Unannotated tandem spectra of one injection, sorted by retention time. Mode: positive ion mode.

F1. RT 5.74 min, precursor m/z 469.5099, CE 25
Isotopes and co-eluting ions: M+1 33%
m/e	95.0111	171.1664	193.7689	212.2380	222.2540	230.2478	240.2680	256.2629	258.2791	284.2952	355.3974	469.5088
Relative	13	13	12	30	12	29	41	62	14	55	15	100

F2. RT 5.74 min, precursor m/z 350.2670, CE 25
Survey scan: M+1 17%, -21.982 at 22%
m/e	90.9769	146.1139	304.2612	350.2662
Relative	31	21	86	100

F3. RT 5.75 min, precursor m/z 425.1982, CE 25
m/e	88.1126	90.9772	137.0015	220.9345	300.0448
Relative	100	74	29	81	29

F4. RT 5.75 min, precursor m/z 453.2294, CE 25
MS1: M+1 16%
m/e	102.1283	139.9865	183.1947	200.1707	316.8693	427.1666
Relative	100	3	4	3	4	3

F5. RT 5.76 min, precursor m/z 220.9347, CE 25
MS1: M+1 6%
m/e	90.9773	97.4802	99.5097	108.8370
Relative	100	12	10	8

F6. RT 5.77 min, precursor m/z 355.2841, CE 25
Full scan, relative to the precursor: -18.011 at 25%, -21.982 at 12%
m/e	98.0574	245.0040	332.0811	355.2829
Relative	18	17	16	100

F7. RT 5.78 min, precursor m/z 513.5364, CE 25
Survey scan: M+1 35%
m/e	100.0652	182.1496	228.2317	256.2636	284.2948	312.3261	451.3597	513.5399
Relative	8	8	40	100	84	36	7	35

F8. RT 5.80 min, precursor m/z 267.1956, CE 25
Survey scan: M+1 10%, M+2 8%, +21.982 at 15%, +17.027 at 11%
m/e	81.0705	151.1148	249.1855	261.8299	267.1951
Relative	57	38	100	38	87

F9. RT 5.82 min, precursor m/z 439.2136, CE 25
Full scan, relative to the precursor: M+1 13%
m/e	88.1130	92.9017	102.1282	228.0991
Relative	38	6	100	6

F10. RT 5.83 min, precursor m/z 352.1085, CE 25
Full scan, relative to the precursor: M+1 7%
m/e	102.1283	110.0420	114.9302
Relative	100	6	7

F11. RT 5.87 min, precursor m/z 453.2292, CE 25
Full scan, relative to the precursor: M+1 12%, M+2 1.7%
m/e	102.1283	210.1262	377.2108
Relative	100	3	4

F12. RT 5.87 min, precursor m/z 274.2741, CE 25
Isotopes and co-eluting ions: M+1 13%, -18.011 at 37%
m/e	232.9992	274.2741
Relative	2	100

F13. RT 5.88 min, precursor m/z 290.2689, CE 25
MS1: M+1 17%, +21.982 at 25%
m/e	109.8801	122.0810	153.0571	242.2477	290.2678
Relative	4	9	4	10	100

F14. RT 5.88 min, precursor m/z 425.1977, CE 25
m/e	88.1128	90.9773	196.1364	199.8230	220.9353
Relative	100	48	30	29	60

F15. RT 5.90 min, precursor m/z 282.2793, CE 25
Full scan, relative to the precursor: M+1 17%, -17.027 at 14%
m/e	151.1467	177.8310	215.7771	227.7422	247.2414	269.0769	282.2784
Relative	22	22	23	24	23	20	100

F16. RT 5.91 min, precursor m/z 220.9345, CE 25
m/e	90.9773	108.9277
Relative	100	8

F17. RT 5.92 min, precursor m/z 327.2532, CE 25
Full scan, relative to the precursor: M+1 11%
m/e	81.0705	89.0602	95.0862	109.1014	127.1119	327.2515
Relative	51	42	100	51	67	97

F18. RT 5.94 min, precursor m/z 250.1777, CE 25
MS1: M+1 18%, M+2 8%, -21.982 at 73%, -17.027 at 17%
m/e	82.8941	164.9312	192.8968	223.9755	241.9876	250.1784
Relative	7	9	7	9	15	100

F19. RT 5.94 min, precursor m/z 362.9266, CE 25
m/e	133.0869	148.4531	244.4997	271.4391
Relative	99	90	100	97

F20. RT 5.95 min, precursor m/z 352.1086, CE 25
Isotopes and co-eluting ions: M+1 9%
m/e	102.1283	178.0438	215.9289
Relative	100	5	5

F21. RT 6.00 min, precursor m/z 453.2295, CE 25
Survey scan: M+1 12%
m/e	88.1693	97.4828	102.1283	129.7335	435.3344
Relative	3	6	100	3	3

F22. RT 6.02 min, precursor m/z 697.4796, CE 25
m/e	119.0858	126.8356	242.2519	265.1193	294.2907	328.9146	608.3214
Relative	100	33	32	32	33	40	40

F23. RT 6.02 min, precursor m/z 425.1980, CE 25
m/e	88.1124	90.9769	102.1283	146.8480	147.1716	220.9346	227.8611	288.9247
Relative	100	34	52	27	31	95	30	41

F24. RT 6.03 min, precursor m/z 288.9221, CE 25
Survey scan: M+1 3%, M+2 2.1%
m/e	90.9773	92.3488	92.4856	97.4850	107.2318	129.4053	202.5355	208.2037	220.9348
Relative	100	3	4	11	3	3	4	4	43

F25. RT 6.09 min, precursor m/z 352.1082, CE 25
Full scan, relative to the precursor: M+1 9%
m/e	97.4809	102.1283	114.4541	121.5036	162.1785
Relative	3	100	3	3	2

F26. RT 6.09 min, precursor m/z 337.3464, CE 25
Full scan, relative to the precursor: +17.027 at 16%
m/e	81.0705	85.1017	88.1129	95.0863	97.1017	109.1019	111.1094	128.9190	305.0471	337.3474
Relative	19	18	42	27	32	15	12	12	13	100

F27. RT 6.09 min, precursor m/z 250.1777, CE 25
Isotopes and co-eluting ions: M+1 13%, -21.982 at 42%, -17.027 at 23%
m/e	199.9014	229.8116	232.1721	235.8959	241.9876	250.1776
Relative	8	10	10	10	14	100

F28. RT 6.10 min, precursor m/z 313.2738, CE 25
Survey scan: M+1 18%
m/e	83.0862	95.0856	98.9801	244.8709	271.2255	313.2732
Relative	56	47	34	48	42	100

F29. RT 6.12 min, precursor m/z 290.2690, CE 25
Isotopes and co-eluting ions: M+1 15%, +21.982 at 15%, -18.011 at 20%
m/e	75.9812	90.9771	250.9156	290.2673
Relative	5	10	9	100

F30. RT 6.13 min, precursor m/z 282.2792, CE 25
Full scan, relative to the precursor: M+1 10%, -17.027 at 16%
m/e	76.0657	83.0858	97.1016	214.0054	231.1546	282.2786
Relative	22	25	44	28	21	100

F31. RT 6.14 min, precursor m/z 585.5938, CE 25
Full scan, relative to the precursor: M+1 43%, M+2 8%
m/e	207.1058	256.2637	284.2948	312.3259	372.8320
Relative	4	69	100	17	4

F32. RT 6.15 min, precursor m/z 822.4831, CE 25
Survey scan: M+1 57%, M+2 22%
m/e	184.0737	686.7231	733.1940	822.4744
Relative	32	28	26	100

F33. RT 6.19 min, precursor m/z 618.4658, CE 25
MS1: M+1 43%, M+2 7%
m/e	84.1149	97.1248	102.1284	149.1228	159.8599	181.9543	182.0845	361.9062
Relative	9	10	100	10	10	9	11	11

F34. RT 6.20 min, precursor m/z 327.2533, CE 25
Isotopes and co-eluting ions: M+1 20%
m/e	81.0705	83.0860	89.0600	93.9380	95.0861	97.1021	109.1014	127.1122	133.0851	327.2524
Relative	69	51	45	44	61	42	52	77	44	100

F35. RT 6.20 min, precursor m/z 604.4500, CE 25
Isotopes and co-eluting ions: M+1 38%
m/e	88.1128	127.0575	402.6803	430.1008	562.3460	578.4763	595.2938
Relative	100	14	14	14	13	15	14

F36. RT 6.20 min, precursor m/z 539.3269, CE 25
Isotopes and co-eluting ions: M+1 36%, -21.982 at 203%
m/e	138.8878	432.3434	441.2164	497.2796	539.3254
Relative	9	9	10	100	42

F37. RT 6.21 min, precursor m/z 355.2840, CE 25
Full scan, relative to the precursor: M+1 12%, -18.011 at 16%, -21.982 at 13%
m/e	97.4835	213.6801	355.2826
Relative	75	41	100

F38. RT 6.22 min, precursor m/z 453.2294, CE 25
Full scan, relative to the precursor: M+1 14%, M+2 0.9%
m/e	102.1283	181.0399	289.7873	294.7383	297.2131	315.2323	358.6791
Relative	100	3	3	3	3	3	3

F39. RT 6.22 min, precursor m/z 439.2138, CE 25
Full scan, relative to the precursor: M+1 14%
m/e	88.1128	102.1283	222.2098	355.2993
Relative	48	100	6	6

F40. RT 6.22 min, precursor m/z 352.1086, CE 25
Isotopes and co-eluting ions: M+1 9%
m/e	79.1104	79.8734	102.1283	192.9962
Relative	2	2	100	3

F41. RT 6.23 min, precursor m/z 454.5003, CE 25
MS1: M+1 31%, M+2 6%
m/e	102.1282	103.1318	127.1398	325.2942	332.9893	360.0594	454.4986
Relative	13	8	3	3	3	3	100

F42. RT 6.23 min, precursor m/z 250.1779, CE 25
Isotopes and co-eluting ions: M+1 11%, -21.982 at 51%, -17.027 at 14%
m/e	189.9275	225.9708	241.9871	250.1785
Relative	8	7	9	100

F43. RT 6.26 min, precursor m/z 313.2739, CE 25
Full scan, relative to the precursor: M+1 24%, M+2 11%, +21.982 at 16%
m/e	84.9894	108.0497	109.1016	186.9123	243.8983	244.8703	258.8818	258.9100	260.0157	282.1434	313.2721
Relative	36	41	48	48	46	70	42	43	44	42	100

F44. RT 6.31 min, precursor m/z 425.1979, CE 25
m/e	86.0332	88.1127	90.9772	94.8758	96.9027	102.1284	220.9353	228.1349	232.9660	294.3284	308.9860	337.8973	372.7311
Relative	35	98	58	35	35	63	100	49	38	48	42	35	40

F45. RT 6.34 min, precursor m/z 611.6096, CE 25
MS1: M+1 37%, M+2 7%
m/e	118.0099	148.9450	256.2630	338.3433
Relative	17	17	86	100

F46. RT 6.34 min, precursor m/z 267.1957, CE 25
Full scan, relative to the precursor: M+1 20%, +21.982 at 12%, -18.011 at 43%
m/e	162.0059	267.1949
Relative	37	100

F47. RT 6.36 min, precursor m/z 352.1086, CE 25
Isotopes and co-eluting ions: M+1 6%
m/e	102.1283	123.8625	128.8399	186.0097	215.8591
Relative	100	3	3	3	3

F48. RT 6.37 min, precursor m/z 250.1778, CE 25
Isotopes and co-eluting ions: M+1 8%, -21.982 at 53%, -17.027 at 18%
m/e	164.9313	176.2071	204.9500	241.9869	250.1784
Relative	11	7	6	18	100

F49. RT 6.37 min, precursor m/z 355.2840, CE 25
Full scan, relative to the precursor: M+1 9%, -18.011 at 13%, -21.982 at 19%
m/e	79.0912	132.0845	207.2112	355.2834
Relative	19	20	23	100

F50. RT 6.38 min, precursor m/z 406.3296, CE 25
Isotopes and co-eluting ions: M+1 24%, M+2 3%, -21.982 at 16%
m/e	185.2381	360.3238	406.3287
Relative	6	98	100

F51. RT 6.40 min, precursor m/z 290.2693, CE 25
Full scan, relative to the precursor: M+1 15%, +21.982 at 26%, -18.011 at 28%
m/e	84.1527	95.3348	97.4803	97.4854	109.5217	242.2476	290.2682
Relative	6	6	10	7	5	9	100

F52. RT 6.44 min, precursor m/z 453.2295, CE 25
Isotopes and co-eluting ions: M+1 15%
m/e	83.0532	102.1283	168.7936
Relative	3	100	3

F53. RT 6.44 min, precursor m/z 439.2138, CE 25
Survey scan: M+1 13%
m/e	88.1127	97.4788	97.4854	102.1283	107.2731	129.5723	135.2708	169.4761	231.3821	235.3793
Relative	45	12	10	100	6	5	5	5	6	5

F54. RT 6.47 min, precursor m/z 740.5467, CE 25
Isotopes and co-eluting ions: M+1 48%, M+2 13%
m/e	88.1128	119.0859
Relative	100	4

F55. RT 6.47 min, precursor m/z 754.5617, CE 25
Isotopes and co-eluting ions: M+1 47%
m/e	85.1018	102.1283	119.0859
Relative	2	100	11

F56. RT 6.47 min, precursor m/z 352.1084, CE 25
m/e	97.4841	102.1283	116.9186	146.6557	154.6729	156.2857
Relative	10	100	7	6	6	6

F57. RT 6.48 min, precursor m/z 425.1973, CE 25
m/e	88.1123	90.9773	94.9144	102.1287	154.8852	214.2102	220.9351	288.9222	390.8901
Relative	73	78	30	36	31	44	100	69	42

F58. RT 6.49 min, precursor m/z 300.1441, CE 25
m/e	97.4804	300.1446
Relative	9	100

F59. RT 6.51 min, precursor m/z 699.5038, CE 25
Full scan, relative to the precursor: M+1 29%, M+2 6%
m/e	91.0548	111.0445	119.0859	120.0892	129.0548	133.0650	135.0806	654.4456
Relative	2	3	100	26	5	2	3	4

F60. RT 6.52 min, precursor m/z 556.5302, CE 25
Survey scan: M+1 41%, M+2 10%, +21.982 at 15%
m/e	89.0603	102.0917	133.0867	256.2635	283.2639	300.2905	538.5203	556.5303
Relative	1	1	1	32	2	1	4	100

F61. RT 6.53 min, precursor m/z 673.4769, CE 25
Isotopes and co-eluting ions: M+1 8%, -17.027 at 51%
m/e	81.8778	117.9684	119.0859	120.0893	121.0926	162.0738	217.7452
Relative	3	3	100	64	10	3	3

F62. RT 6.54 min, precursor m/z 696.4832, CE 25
m/e	104.6940	118.2888	119.0859	128.9633	129.0981	240.7110
Relative	6	6	100	5	6	5

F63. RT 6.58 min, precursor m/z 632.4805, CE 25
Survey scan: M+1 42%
m/e	97.4784	97.4855	102.1283
Relative	2	4	100

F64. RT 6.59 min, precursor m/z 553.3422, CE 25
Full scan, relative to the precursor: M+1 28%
m/e	97.4821	247.0774	497.2805
Relative	20	8	100

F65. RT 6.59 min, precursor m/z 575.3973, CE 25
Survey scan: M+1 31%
m/e	90.5436	94.6302	94.9585	97.4838	123.3880	155.8680	204.0881	301.5899
Relative	58	57	60	100	69	59	64	55

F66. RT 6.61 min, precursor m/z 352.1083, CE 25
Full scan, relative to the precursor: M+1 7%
m/e	76.0984	102.1283	178.7837	244.0211
Relative	3	100	3	3

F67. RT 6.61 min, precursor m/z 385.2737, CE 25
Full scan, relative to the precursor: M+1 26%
m/e	79.0548	81.0706	82.0757	91.0549	93.0704	95.0856	131.0863	385.2787
Relative	100	60	37	49	54	45	56	68

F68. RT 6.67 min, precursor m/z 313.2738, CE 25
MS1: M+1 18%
m/e	95.0860	97.4787	97.4851	114.3998	209.0360	313.2732
Relative	25	52	55	21	24	100

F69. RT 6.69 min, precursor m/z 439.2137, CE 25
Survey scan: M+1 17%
m/e	88.1127	97.4798	102.1283	169.1477	199.4361
Relative	34	7	100	5	6

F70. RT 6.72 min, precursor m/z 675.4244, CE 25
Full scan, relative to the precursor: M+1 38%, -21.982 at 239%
m/e	184.0733	215.1661	346.1435	360.0388	675.4231
Relative	27	6	6	7	100

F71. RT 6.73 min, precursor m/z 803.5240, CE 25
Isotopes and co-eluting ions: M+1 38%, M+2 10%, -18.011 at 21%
m/e	184.0737	339.2912	358.8319	385.2743	476.0317	562.5577	635.2357
Relative	53	100	20	38	19	20	20

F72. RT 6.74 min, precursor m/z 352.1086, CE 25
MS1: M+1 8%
m/e	89.9695	102.1283	195.2359	206.0184	237.0143
Relative	5	100	5	5	5

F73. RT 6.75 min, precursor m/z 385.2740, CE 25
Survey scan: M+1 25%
m/e	93.0701	164.9196	254.2703	266.8917	268.1457	302.8896	385.2793
Relative	50	54	50	73	52	58	100

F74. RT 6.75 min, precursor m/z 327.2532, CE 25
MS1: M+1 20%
m/e	80.9487	81.0706	89.0605	95.0861	109.1016	127.1118	167.0377	327.2518
Relative	30	41	50	47	49	58	25	100

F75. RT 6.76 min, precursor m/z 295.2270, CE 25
m/e	85.0531	109.1016	119.1289	164.9203	266.8926	277.2156	295.2246
Relative	51	57	47	77	100	89	69

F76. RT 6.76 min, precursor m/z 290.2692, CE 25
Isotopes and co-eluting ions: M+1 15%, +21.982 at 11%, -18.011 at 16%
m/e	210.8700	242.2477	290.2683
Relative	6	14	100

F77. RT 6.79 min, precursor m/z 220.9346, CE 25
m/e	90.9773	93.0703	97.4790	97.4860
Relative	100	7	35	26

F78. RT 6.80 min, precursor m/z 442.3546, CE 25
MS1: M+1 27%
m/e	91.0549	245.2019	350.2915	416.5099	442.3545
Relative	27	2	14	1	100

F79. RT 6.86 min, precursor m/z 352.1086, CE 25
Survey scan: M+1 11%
m/e	102.1282	315.2087	318.0484
Relative	100	7	9

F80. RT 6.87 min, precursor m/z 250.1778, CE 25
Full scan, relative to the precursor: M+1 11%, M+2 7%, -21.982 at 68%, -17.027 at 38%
m/e	83.5312	241.9879	250.1787
Relative	8	17	100

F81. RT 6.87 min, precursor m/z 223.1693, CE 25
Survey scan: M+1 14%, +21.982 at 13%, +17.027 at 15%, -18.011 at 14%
m/e	93.0706	97.4804	102.2610	104.6929	133.7499	164.9311	223.1690
Relative	43	59	29	36	31	52	100

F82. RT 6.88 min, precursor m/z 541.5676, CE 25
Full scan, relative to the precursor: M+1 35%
m/e	256.2636	284.2950	312.3263	541.5676
Relative	100	83	97	48

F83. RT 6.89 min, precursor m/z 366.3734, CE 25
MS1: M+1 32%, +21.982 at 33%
m/e	95.0286	135.1178	239.9437	366.3721
Relative	22	34	27	100

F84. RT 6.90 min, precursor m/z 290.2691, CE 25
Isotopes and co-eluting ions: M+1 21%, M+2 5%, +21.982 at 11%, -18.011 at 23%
m/e	90.9772	122.0817	158.9314	201.8677	203.8020	242.2478	290.2681
Relative	10	12	7	7	6	15	100

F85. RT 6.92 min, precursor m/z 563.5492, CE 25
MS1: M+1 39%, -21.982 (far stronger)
m/e	97.4814	126.3849	132.4422	163.4497	174.5111	187.7646	372.6334	526.5836	561.6223	563.5488
Relative	16	9	8	7	7	7	7	9	8	100

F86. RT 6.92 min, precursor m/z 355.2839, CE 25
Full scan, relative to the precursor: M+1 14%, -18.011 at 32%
m/e	82.9454	95.0864	162.8679	169.0848	173.0797	322.3425	355.2835
Relative	24	24	26	22	24	23	100

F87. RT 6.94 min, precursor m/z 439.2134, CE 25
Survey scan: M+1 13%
m/e	88.1129	102.1283	112.1396	370.4424
Relative	42	100	6	8

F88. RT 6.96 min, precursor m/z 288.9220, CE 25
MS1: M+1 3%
m/e	78.1102	83.4025	89.6991	90.9773	97.4811	107.6133	121.4726	220.9348	221.6236
Relative	4	4	4	100	7	3	4	36	4

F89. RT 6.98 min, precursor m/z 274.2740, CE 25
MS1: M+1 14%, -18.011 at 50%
m/e	256.2623	274.2743
Relative	2	100

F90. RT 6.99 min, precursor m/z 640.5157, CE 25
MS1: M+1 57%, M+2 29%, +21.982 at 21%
m/e	338.3419	419.0916	502.7771	504.3457	512.2287	613.5933	640.5161
Relative	54	4	4	3	3	4	100

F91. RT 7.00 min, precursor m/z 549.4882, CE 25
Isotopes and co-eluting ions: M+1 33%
m/e	95.0863	164.7954	275.8289	323.1229	400.3032	431.4676	448.3210	549.4869
Relative	49	21	21	24	22	21	26	100

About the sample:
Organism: Homo sapiens
Mass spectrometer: Thermo Q Exactive Orbitrap
This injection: blank or medium control
Sample: method: positive ion mode; extract: methanol-chloroform lipid extraction; genotype: control shRNA (shNC); material: renal cancer cells; medium: DMEM with 10% fetal bovine serum; strain: RCC4
Data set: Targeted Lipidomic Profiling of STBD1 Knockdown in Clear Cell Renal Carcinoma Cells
